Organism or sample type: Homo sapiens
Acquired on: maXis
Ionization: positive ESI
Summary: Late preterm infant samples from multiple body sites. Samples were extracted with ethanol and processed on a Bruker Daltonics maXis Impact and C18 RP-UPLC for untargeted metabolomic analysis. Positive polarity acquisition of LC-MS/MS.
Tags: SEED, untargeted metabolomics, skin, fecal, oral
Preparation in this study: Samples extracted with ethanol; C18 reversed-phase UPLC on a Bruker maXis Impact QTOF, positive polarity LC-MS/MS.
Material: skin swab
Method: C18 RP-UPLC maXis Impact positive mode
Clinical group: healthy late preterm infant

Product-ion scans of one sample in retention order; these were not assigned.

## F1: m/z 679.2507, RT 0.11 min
337.1047 431
338.1101 115
365.1357 999
366.1392 280
367.1472 27

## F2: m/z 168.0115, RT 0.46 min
84.9597 57
95.0480 45
103.0544 636
104.0572 80
105.0451 106
118.0637 60
120.0803 999
121.0818 100

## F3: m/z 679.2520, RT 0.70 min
337.1044 461
338.1045 71
365.1357 999
366.1387 211

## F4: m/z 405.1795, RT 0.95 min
143.1094 53
149.0589 109
181.0537 100
199.0643 334
217.0733 999
218.0804 61
235.0854 350
245.0683 554
246.0743 73
263.0804 284

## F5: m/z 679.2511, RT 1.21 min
337.1051 492
338.1082 104
365.1364 999
366.1397 281
367.1419 39

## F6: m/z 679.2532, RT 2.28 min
337.1053 550
338.1066 130
365.1376 999
366.1403 254
367.1418 40

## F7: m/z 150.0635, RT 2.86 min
77.0396 204
95.0505 261
105.0351 999
126.9989 55

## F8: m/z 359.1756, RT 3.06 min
105.0341 289
163.0764 329
164.0794 50
199.0656 261
215.0595 120
217.0756 647
233.0705 183
234.0748 51
235.0867 999
237.0911 52

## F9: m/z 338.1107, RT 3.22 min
181.0466 190
338.1065 999

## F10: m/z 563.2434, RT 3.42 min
227.0622 42
245.0698 122
247.0963 115
263.0828 270
267.1572 88
301.0985 367
319.1093 999
320.1101 117
337.1076 90
563.2427 59

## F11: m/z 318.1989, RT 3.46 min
89.0615 198
105.0344 360
106.0390 237
149.0610 999
150.0640 638
151.0664 77
167.0337 292
167.0696 135
240.0854 82
261.0465 66

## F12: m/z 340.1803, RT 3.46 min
105.0336 680
161.0665 91
163.0754 999
181.0516 92
251.0808 89
252.0813 89
337.6687 265
338.1129 362
338.1713 194
